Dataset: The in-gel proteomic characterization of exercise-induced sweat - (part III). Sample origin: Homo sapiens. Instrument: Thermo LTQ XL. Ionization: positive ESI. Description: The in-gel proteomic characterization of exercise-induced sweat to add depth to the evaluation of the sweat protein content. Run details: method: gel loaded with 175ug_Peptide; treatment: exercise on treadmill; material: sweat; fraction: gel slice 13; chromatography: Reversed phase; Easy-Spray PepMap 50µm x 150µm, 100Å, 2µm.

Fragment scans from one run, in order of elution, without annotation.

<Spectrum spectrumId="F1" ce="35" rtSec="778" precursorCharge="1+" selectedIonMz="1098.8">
<moz>561.0 690.4 691.0 826.3 826.9 961.5 962.6 980.9 982.9 983.8 984.8 1004.7 1013.9 1024.8 1051.8 1054.4 1079.8 1080.7</moz>
<int>2 3 3 6 15 7 100 1 2 4 5 3 1 1 3 1 3 4</int>
</Spectrum>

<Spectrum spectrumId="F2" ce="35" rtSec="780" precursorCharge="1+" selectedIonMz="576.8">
<moz>354.9 439.7 440.7 461.9 462.9 480.9 481.9 483.0 491.9 500.9 513.0 519.2 521.9 531.0 532.9 538.6 540.8 556.5 557.8 558.9 559.9 576.8</moz>
<int>4 7 17 30 44 8 13 48 5 6 4 5 5 3 3 5 8 5 15 100 6 15</int>
</Spectrum>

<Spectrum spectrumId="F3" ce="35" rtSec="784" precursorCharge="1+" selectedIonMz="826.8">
<moz>544.9 560.9 689.9 690.8 694.9 696.6 697.7 707.6 708.2 710.8 711.9 712.8 730.3 732.7 750.6 780.7 790.7 806.7 808.0 808.8 809.5 826.7</moz>
<int>4 4 15 100 2 2 2 1 9 2 13 14 5 22 3 3 4 2 13 20 3 5</int>
</Spectrum>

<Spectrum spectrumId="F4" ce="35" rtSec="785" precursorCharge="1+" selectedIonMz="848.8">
<moz>430.9 576.1 576.9 711.6 712.8 733.2 733.9 734.8 751.2 752.7 753.7 754.8 772.8 784.6 801.4 802.9 804.9 812.8 829.7 830.8 831.8 848.7</moz>
<int>23 18 50 36 87 11 47 100 7 17 7 30 6 5 5 11 6 7 43 79 4 6</int>
</Spectrum>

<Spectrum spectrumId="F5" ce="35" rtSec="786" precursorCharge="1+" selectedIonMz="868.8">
<moz>596.1 687.0 731.8 732.9 736.4 750.5 753.9 754.8 772.7 774.6 780.9 792.7 799.5 804.9 821.8 822.8 832.8 836.6 849.7 850.8 851.7 868.8</moz>
<int>7 5 33 76 5 5 39 50 13 43 5 8 5 5 5 9 12 6 48 100 5 9</int>
</Spectrum>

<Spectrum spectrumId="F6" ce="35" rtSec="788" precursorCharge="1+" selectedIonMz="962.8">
<moz>555.1 560.8 690.5 826.7 827.4 844.7 847.9 848.8 856.7 866.9 868.1 868.8 887.1 887.9 944.0 944.7 962.8</moz>
<int>1 1 2 100 2 1 2 8 1 1 3 17 1 1 2 5 1</int>
</Spectrum>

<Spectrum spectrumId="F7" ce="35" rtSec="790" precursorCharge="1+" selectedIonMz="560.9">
<moz>159.0 424.8 446.0 447.0 464.9 466.2 467.0 476.2 483.6 484.8 498.1 500.2 506.8 515.0 519.7 522.9 524.7 540.9 541.9 542.9 543.9 561.0</moz>
<int>15 42 5 21 4 25 60 3 4 7 3 3 4 6 2 4 7 3 21 100 8 14</int>
</Spectrum>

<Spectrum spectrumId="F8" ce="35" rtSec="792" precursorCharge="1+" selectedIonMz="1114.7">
<moz>561.1 696.7 706.9 841.7 842.7 910.1 933.1 955.7 960.2 977.7 978.8 995.2 999.7 1000.6 1019.7 1020.6 1029.2 1067.8 1078.8 1095.7 1096.6 1114.4</moz>
<int>12 23 5 3 5 3 4 3 4 32 100 4 24 29 3 15 3 8 3 3 11 3</int>
</Spectrum>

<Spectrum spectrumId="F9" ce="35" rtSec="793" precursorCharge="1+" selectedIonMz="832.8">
<moz>424.9 431.1 560.8 696.7 718.0 718.8 736.6 738.7 756.7 796.7 812.9 814.0 814.8 832.5</moz>
<int>5 4 13 100 7 10 2 13 1 1 2 8 11 2</int>
</Spectrum>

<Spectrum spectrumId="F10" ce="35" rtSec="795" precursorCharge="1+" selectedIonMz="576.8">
<moz>355.2 440.1 441.0 451.2 461.8 462.8 480.5 481.3 482.0 482.8 488.7 491.7 500.8 513.8 516.7 532.9 539.9 540.9 558.1 558.9 559.8 576.9</moz>
<int>3 9 13 4 15 31 4 9 6 48 6 5 5 4 5 4 4 5 25 100 12 14</int>
</Spectrum>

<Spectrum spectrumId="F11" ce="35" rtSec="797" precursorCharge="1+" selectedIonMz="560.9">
<moz>158.9 423.8 425.0 446.0 447.0 466.2 467.0 476.2 482.9 484.3 509.0 514.3 515.0 524.7 528.2 529.3 541.2 542.3 542.9 543.9 544.9 560.8</moz>
<int>15 10 48 4 24 19 61 2 3 9 3 3 5 17 3 3 6 28 100 6 4 6</int>
</Spectrum>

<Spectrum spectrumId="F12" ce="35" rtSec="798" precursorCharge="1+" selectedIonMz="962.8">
<moz>555.1 561.0 690.9 749.3 774.8 826.2 826.8 848.0 848.8 852.6 868.6 886.7 916.5 926.8 943.6 944.7 945.3 962.4</moz>
<int>2 3 3 1 2 8 100 5 8 1 16 1 1 2 2 4 1 1</int>
</Spectrum>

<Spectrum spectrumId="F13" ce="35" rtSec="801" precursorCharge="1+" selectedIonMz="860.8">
<moz>566.9 579.1 588.0 588.7 706.8 723.2 723.9 724.9 745.6 746.6 763.9 764.9 765.9 766.7 775.7 782.9 814.7 823.4 824.6 841.7 842.7 860.5</moz>
<int>4 5 4 5 4 4 25 53 58 59 9 7 7 18 6 4 9 5 8 23 100 10</int>
</Spectrum>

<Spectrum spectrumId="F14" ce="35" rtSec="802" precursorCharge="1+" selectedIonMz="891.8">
<moz>560.9 618.7 619.9 753.8 754.6 755.7 773.3 776.7 777.7 794.2 795.3 796.9 797.7 806.8 816.0 845.6 846.8 855.7 872.6 873.6 874.5 891.9</moz>
<int>16 20 10 7 100 29 3 28 34 4 6 10 11 7 4 4 3 3 23 40 3 4</int>
</Spectrum>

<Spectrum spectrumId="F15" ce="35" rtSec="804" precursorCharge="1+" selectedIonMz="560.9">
<moz>159.0 423.7 425.0 445.9 446.9 465.8 466.9 476.0 483.3 484.6 497.9 504.0 515.1 516.1 524.9 525.5 530.9 541.1 542.2 542.8 543.9 560.8</moz>
<int>21 8 47 13 16 9 100 4 5 9 4 2 6 5 11 3 3 7 46 93 10 17</int>
</Spectrum>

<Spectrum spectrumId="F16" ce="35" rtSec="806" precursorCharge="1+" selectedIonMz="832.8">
<moz>424.9 430.9 560.9 628.8 696.7 717.9 718.8 736.6 738.0 738.8 786.7 796.8 812.9 813.8 814.8 815.9 832.7</moz>
<int>5 3 12 1 100 4 12 2 2 11 1 1 1 4 12 1 2</int>
</Spectrum>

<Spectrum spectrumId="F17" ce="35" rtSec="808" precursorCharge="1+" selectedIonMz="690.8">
<moz>553.8 555.0 561.0 572.4 576.2 576.9 596.8 597.7 605.5 613.9 614.9 631.3 632.0 644.8 646.4 653.8 654.8 663.3 671.8 672.8 673.8 690.6</moz>
<int>5 23 2 8 8 9 100 2 4 9 2 2 2 2 2 3 2 2 10 26 2 4</int>
</Spectrum>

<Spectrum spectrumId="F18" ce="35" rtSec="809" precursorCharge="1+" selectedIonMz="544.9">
<moz>158.9 408.4 409.1 412.7 430.3 431.0 435.5 448.8 450.7 451.7 468.1 468.9 481.9 486.5 508.4 509.0 524.9 526.2 526.8 527.9 532.9 544.9</moz>
<int>17 8 5 3 7 36 2 2 32 4 3 5 4 2 4 4 4 24 100 12 4 11</int>
</Spectrum>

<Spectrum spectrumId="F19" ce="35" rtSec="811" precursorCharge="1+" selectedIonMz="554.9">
<moz>417.8 418.9 425.0 439.7 440.9 458.8 460.3 461.0 478.7 490.9 492.0 500.7 508.4 510.1 516.6 518.8 535.0 536.1 536.9 537.8 553.2 555.0</moz>
<int>8 30 10 8 26 4 10 58 10 3 3 5 5 7 4 10 13 43 100 13 4 9</int>
</Spectrum>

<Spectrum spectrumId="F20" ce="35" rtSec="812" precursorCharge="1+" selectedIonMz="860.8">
<moz>430.9 723.2 723.9 724.8 742.9 745.2 745.8 746.9 764.0 765.6 766.8 775.9 813.8 814.8 823.7 824.7 825.6 841.0 842.0 842.8 843.8 860.9</moz>
<int>10 9 35 73 6 8 73 100 10 19 41 7 8 9 6 12 6 5 62 85 18 14</int>
</Spectrum>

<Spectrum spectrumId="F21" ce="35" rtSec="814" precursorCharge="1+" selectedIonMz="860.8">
<moz>578.2 579.0 588.7 723.7 724.7 728.7 745.7 746.8 764.5 765.7 766.9 775.6 797.9 813.9 814.7 824.7 838.0 841.0 841.9 842.7 843.7 860.8</moz>
<int>5 6 15 33 72 6 78 71 5 13 20 10 5 6 5 6 5 6 50 100 9 18</int>
</Spectrum>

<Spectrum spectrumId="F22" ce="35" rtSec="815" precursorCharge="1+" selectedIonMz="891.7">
<moz>560.9 618.9 619.7 696.8 754.7 755.7 776.7 777.7 794.6 795.9 796.9 797.9 815.1 828.6 845.2 854.7 855.8 871.8 872.8 873.7 874.4 891.7</moz>
<int>18 21 6 7 100 34 36 34 8 5 8 7 4 4 9 5 4 4 45 29 9 5</int>
</Spectrum>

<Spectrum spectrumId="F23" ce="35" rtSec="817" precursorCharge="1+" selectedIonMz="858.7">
<moz>576.3 576.9 671.0 720.8 721.8 722.9 726.8 743.8 744.7 761.7 762.7 763.8 764.8 795.9 811.7 812.6 820.5 822.2 839.5 840.7 841.6 858.8</moz>
<int>6 10 6 5 38 67 6 71 53 6 9 14 52 8 8 13 5 5 74 100 7 17</int>
</Spectrum>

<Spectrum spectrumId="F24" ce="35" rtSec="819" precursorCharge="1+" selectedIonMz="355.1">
<moz>159.0 218.9 260.9 267.0 269.0 284.9 336.9 339.1 354.8</moz>
<int>3 2 2 100 3 10 10 4 2</int>
</Spectrum>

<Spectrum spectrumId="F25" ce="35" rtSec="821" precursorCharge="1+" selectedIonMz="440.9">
<moz>158.9 303.9 304.9 325.8 327.0 343.2 343.9 346.3 347.0 355.2 369.1 376.9 394.6 395.6 396.7 399.9 402.9 421.1 421.8 422.9 423.9 440.9</moz>
<int>37 4 4 13 8 4 5 12 15 4 3 3 7 3 3 3 3 9 43 100 9 11</int>
</Spectrum>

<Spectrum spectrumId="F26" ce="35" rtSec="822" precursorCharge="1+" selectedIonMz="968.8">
<moz>560.9 696.2 696.9 763.0 813.1 831.4 832.2 832.9 833.7 842.9 850.6 854.1 854.8 874.3 874.9 892.2 910.6 928.7 932.5 950.5 954.7 968.6</moz>
<int>22 4 24 5 4 11 37 100 4 4 4 22 51 25 25 6 5 5 8 22 4 7</int>
</Spectrum>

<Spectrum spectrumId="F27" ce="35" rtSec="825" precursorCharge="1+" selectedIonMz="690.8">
<moz>503.1 554.2 554.9 571.6 572.7 575.9 576.7 593.8 594.8 596.7 597.6 613.8 614.6 615.5 645.2 646.4 654.7 670.4 672.0 672.7 673.7 691.0</moz>
<int>3 12 39 3 5 3 26 2 3 100 4 3 11 2 2 4 4 5 6 44 5 8</int>
</Spectrum>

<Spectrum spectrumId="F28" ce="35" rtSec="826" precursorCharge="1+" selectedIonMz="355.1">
<moz>260.9 267.1 268.9 284.8 336.8 339.2</moz>
<int>2 100 1 11 12 4</int>
</Spectrum>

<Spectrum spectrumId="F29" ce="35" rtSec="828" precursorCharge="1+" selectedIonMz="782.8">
<moz>374.0 511.0 560.9 645.7 646.8 667.8 668.9 685.7 686.7 687.9 688.8 696.8 697.9 735.7 737.0 738.9 747.0 761.0 763.3 763.9 764.8 767.2</moz>
<int>5 4 6 100 30 33 19 4 5 9 13 25 3 3 3 3 4 3 7 10 29 3</int>
</Spectrum>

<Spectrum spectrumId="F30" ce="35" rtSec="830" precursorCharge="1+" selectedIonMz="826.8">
<moz>544.8 560.8 689.2 690.0 690.9 707.7 708.5 711.8 712.7 730.0 730.8 731.9 732.8 750.3 780.5 790.0 790.9 806.7 807.7 808.7 809.6 826.8</moz>
<int>7 5 3 20 100 6 4 13 35 5 5 6 25 2 4 3 3 2 11 25 3 5</int>
</Spectrum>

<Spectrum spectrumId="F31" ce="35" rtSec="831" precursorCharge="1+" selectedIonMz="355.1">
<moz>260.8 267.0 269.0 284.9 336.9 338.1 339.2 354.7</moz>
<int>2 100 1 13 8 1 4 1</int>
</Spectrum>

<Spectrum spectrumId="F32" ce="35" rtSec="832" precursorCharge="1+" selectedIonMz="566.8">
<moz>336.8 430.3 431.0 451.7 452.9 470.4 471.1 472.0 472.9 490.4 510.8 521.0 522.7 530.2 531.1 547.7 548.8 549.8 557.6 566.7</moz>
<int>1 16 100 3 14 1 1 5 27 2 2 1 2 1 3 10 44 3 1 5</int>
</Spectrum>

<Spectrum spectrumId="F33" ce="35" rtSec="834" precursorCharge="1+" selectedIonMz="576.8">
<moz>440.0 440.9 460.8 462.1 463.0 479.6 480.4 482.1 483.0 492.0 500.8 518.6 532.6 533.4 535.8 541.1 546.9 556.8 558.1 558.8 559.8 576.9</moz>
<int>9 17 4 15 53 4 8 18 44 4 7 5 4 4 7 12 7 13 51 100 15 26</int>
</Spectrum>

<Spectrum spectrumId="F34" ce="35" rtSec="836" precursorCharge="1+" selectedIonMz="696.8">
<moz>560.5 561.1 577.7 582.2 582.9 602.1 602.9 611.6 620.2 678.2 678.8 679.8 696.8</moz>
<int>24 100 4 2 8 2 25 1 2 1 16 2 1</int>
</Spectrum>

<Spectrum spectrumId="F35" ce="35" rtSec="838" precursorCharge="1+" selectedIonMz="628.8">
<moz>425.0 491.8 492.9 513.2 513.9 515.0 533.8 534.9 539.2 542.9 552.6 564.9 566.0 582.3 583.9 586.8 591.9 592.9 607.8 609.2 609.8 610.7</moz>
<int>31 57 59 14 26 31 27 88 7 11 9 7 9 10 11 8 15 11 10 14 96 100</int>
</Spectrum>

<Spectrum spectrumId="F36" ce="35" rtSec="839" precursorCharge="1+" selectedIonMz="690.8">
<moz>553.9 554.9 560.8 571.6 572.6 576.7 594.0 594.7 596.8 597.8 605.0 613.5 614.6 618.5 638.7 643.6 645.0 654.9 671.9 672.8 673.8 690.9</moz>
<int>16 30 2 2 2 42 2 4 100 3 3 3 12 2 2 2 4 7 18 37 4 7</int>
</Spectrum>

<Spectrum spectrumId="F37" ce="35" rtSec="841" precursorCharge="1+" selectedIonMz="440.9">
<moz>158.9 303.8 304.9 325.8 326.8 346.1 347.0 355.0 356.1 361.0 369.3 384.4 393.8 394.8 395.8 397.3 403.9 421.1 421.9 422.8 423.8 440.8</moz>
<int>61 12 8 15 12 8 19 5 4 5 4 5 4 3 4 6 4 21 68 100 12 23</int>
</Spectrum>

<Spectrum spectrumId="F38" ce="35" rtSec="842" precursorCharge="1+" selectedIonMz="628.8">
<moz>424.4 425.0 491.9 492.9 513.9 514.9 533.2 533.9 534.9 543.7 552.7 565.0 565.9 582.0 582.9 591.0 591.8 592.7 609.7 610.8 611.8 618.8</moz>
<int>11 50 25 37 39 23 11 27 76 7 13 10 7 7 7 7 10 8 100 72 10 9</int>
</Spectrum>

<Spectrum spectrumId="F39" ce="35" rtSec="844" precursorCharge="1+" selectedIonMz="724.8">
<moz>431.0 453.0 587.9 588.9 606.5 607.2 609.9 611.0 628.7 630.2 630.8 631.6 639.8 648.0 648.9 681.0 687.9 688.8 705.6 706.8 707.7 724.8</moz>
<int>13 8 38 75 11 7 48 50 9 7 86 7 9 10 8 20 7 23 16 100 8 29</int>
</Spectrum>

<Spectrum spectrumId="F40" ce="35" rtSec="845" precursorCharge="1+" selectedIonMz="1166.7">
<moz>526.0 757.9 759.1 826.7 894.2 962.8 963.6 972.9 980.6 1029.6 1030.6 1048.2 1050.8 1051.7 1052.8 1072.4 1081.3 1103.0 1143.1 1147.7 1148.6 1166.3</moz>
<int>7 7 6 61 6 100 8 5 7 55 99 5 14 62 51 38 5 6 6 27 13 10</int>
</Spectrum>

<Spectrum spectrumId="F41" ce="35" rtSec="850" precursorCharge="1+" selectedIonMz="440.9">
<moz>159.0 303.8 305.0 325.8 326.9 344.7 345.8 347.0 365.0 395.0 397.1 399.1 402.8 405.0 408.9 421.2 421.9 422.9 424.0 432.1 439.3 440.8</moz>
<int>58 4 11 14 8 2 8 18 3 4 3 3 2 9 3 14 51 100 13 2 6 16</int>
</Spectrum>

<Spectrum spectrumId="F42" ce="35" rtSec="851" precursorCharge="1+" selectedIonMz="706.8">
<moz>569.9 571.0 589.1 592.0 592.9 610.5 612.2 612.8 620.6 621.8 630.2 631.0 648.2 649.0 661.0 662.9 668.5 670.7 687.2 688.7 689.8 706.7</moz>
<int>16 28 3 14 100 7 19 53 13 3 8 4 3 5 3 3 4 10 7 65 7 9</int>
</Spectrum>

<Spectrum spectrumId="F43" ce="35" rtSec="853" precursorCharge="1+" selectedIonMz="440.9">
<moz>158.9 303.7 305.0 314.9 325.8 326.8 343.2 343.9 346.1 346.9 361.1 383.0 395.1 396.0 396.9 400.0 403.3 420.8 421.8 422.8 423.8 440.9</moz>
<int>66 8 7 3 17 8 3 3 6 15 3 3 3 4 4 3 4 6 79 100 15 15</int>
</Spectrum>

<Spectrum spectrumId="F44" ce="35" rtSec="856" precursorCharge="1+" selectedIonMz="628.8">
<moz>424.9 491.8 493.0 513.9 514.9 532.7 533.8 534.9 542.5 543.4 547.9 551.8 564.8 582.7 583.9 591.0 592.9 608.6 609.7 610.8 612.0 628.8</moz>
<int>50 38 21 42 31 7 35 74 10 7 8 13 7 9 16 11 15 10 80 100 13 14</int>
</Spectrum>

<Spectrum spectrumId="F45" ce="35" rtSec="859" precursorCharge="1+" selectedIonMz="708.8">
<moz>437.1 572.2 572.8 582.5 591.0 593.9 594.9 612.7 614.7 628.9 632.5 662.8 663.8 664.9 672.7 676.6 680.6 688.9 690.0 690.8 691.7 708.8</moz>
<int>15 27 91 7 5 8 58 7 91 6 5 12 6 8 15 10 6 5 26 100 12 5</int>
</Spectrum>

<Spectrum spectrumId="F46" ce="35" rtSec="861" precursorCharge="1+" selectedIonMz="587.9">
<moz>394.4 450.8 451.8 472.9 473.9 491.9 492.8 493.7 494.9 510.2 511.3 541.6 544.3 551.1 551.9 552.9 567.9 569.0 569.8 570.9 587.6 588.2</moz>
<int>3 12 20 8 17 9 14 25 2 4 5 7 3 3 9 4 7 37 100 59 10 29</int>
</Spectrum>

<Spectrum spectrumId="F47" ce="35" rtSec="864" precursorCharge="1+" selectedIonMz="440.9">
<moz>159.0 303.9 304.9 325.8 327.1 343.8 345.1 345.8 346.9 350.2 355.0 360.7 364.9 399.1 404.1 412.4 421.3 422.1 422.9 423.9 438.8 440.9</moz>
<int>66 10 8 15 18 3 3 6 23 4 5 4 6 5 3 3 13 65 100 17 3 16</int>
</Spectrum>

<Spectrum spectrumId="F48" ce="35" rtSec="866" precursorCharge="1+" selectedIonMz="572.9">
<moz>300.9 435.9 436.9 458.1 459.0 475.0 476.8 477.7 478.9 479.7 496.8 509.5 528.2 529.0 536.0 536.9 552.8 554.2 554.9 555.9 570.7 572.9</moz>
<int>2 9 77 12 42 2 5 6 29 2 3 3 3 3 4 10 5 40 100 9 3 20</int>
</Spectrum>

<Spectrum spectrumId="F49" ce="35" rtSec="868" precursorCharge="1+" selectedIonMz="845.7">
<moz>515.8 561.0 572.9 708.7 709.8 727.5 730.2 730.8 731.7 749.6 751.0 751.7 760.6 782.8 798.8 807.4 809.8 813.2 826.7 827.6 828.9 845.7</moz>
<int>7 20 14 62 66 7 11 99 76 12 26 38 11 9 12 7 15 9 65 100 7 17</int>
</Spectrum>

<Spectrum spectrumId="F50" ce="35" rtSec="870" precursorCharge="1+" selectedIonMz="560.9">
<moz>159.0 423.9 425.0 431.0 446.8 464.9 466.8 467.8 475.1 481.6 483.9 484.7 506.9 514.8 519.8 522.9 524.7 540.5 541.9 542.8 543.8 560.8</moz>
<int>11 4 49 5 31 3 73 5 4 4 6 7 3 3 4 5 7 4 24 100 15 14</int>
</Spectrum>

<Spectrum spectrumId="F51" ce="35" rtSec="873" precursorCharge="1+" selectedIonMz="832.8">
<moz>424.9 431.1 560.8 628.7 696.3 696.9 717.6 718.7 736.7 738.2 738.9 760.7 769.7 786.8 795.5 796.7 800.7 813.6 814.7 815.7 819.4 832.5</moz>
<int>4 2 14 3 36 100 8 29 3 4 27 1 2 2 2 1 1 8 30 2 1 5</int>
</Spectrum>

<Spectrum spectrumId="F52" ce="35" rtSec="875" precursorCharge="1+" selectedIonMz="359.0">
<moz>223.0 244.2 265.0 269.2 270.0 271.0 278.9 287.2 288.1 302.8 314.9 323.1 327.1 335.8 339.0 340.2 340.9 342.0 344.9 358.7</moz>
<int>7 1 5 8 7 6 7 2 2 1 2 3 6 1 3 6 100 4 2 9</int>
</Spectrum>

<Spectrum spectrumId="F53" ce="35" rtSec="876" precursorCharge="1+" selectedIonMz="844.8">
<moz>561.0 562.2 572.9 707.2 707.8 708.7 729.7 730.7 747.8 748.8 750.0 750.8 758.8 798.1 798.8 807.9 808.8 812.7 825.1 825.8 826.7 827.6</moz>
<int>7 9 15 13 26 65 44 89 9 7 16 29 5 9 10 5 9 7 10 39 100 7</int>
</Spectrum>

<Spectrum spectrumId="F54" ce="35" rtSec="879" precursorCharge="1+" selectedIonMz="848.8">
<moz>431.0 566.9 576.8 712.0 712.9 733.9 734.8 751.9 752.6 754.1 754.7 755.7 801.5 802.7 804.3 812.7 818.1 828.3 829.7 830.7 831.5 848.8</moz>
<int>18 7 46 48 95 64 100 9 9 13 34 7 6 14 7 12 10 7 50 86 7 12</int>
</Spectrum>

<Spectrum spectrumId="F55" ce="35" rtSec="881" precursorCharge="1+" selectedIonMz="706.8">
<moz>435.2 442.9 569.3 570.1 571.0 574.7 592.0 592.9 610.4 612.8 613.9 621.9 643.3 660.3 663.0 668.7 670.6 678.9 687.7 688.8 690.0 706.6</moz>
<int>4 4 4 4 41 4 24 100 6 58 4 4 4 4 7 6 12 3 9 57 3 4</int>
</Spectrum>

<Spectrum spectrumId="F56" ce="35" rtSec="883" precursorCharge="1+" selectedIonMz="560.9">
<moz>158.9 424.1 425.0 446.2 447.0 464.5 466.7 484.5 496.8 498.2 502.7 514.1 515.1 519.9 522.8 525.0 539.9 541.1 542.2 542.9 544.0 560.8</moz>
<int>12 6 27 8 21 3 80 5 2 3 4 5 9 3 4 9 3 5 38 100 8 12</int>
</Spectrum>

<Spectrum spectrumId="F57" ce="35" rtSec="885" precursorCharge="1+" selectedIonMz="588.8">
<moz>438.8 451.9 452.9 474.0 474.9 491.7 493.1 494.3 494.9 495.8 503.9 526.2 531.9 534.8 544.6 550.8 552.8 569.1 570.1 570.8 571.7 588.6</moz>
<int>5 11 24 8 32 4 6 5 43 5 4 4 4 8 10 4 9 5 20 100 16 14</int>
</Spectrum>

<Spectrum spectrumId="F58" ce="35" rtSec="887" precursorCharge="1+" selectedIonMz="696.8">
<moz>560.8 578.2 581.9 583.0 600.2 600.8 602.7 620.7 660.0 676.9 678.2 678.9 679.7 682.3 696.8</moz>
<int>100 2 2 9 1 1 28 1 1 1 4 11 3 1 1</int>
</Spectrum>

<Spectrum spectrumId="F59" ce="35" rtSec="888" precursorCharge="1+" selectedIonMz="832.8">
<moz>425.0 431.0 561.0 566.8 628.9 695.9 696.7 700.6 717.9 718.9 736.7 738.2 738.8 756.6 768.8 785.9 795.9 796.8 813.7 814.8 815.7 832.5</moz>
<int>8 3 9 2 3 15 100 2 10 27 3 5 22 2 2 2 1 2 8 21 4 3</int>
</Spectrum>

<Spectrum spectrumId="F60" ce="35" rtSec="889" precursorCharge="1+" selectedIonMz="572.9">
<moz>436.3 437.0 441.0 457.9 458.9 476.5 477.7 478.8 480.0 487.9 500.9 511.0 527.0 529.1 534.9 536.8 545.1 552.7 553.9 554.8 555.8 572.5</moz>
<int>14 44 4 3 39 5 3 30 3 6 3 2 2 5 4 10 3 8 11 100 16 15</int>
</Spectrum>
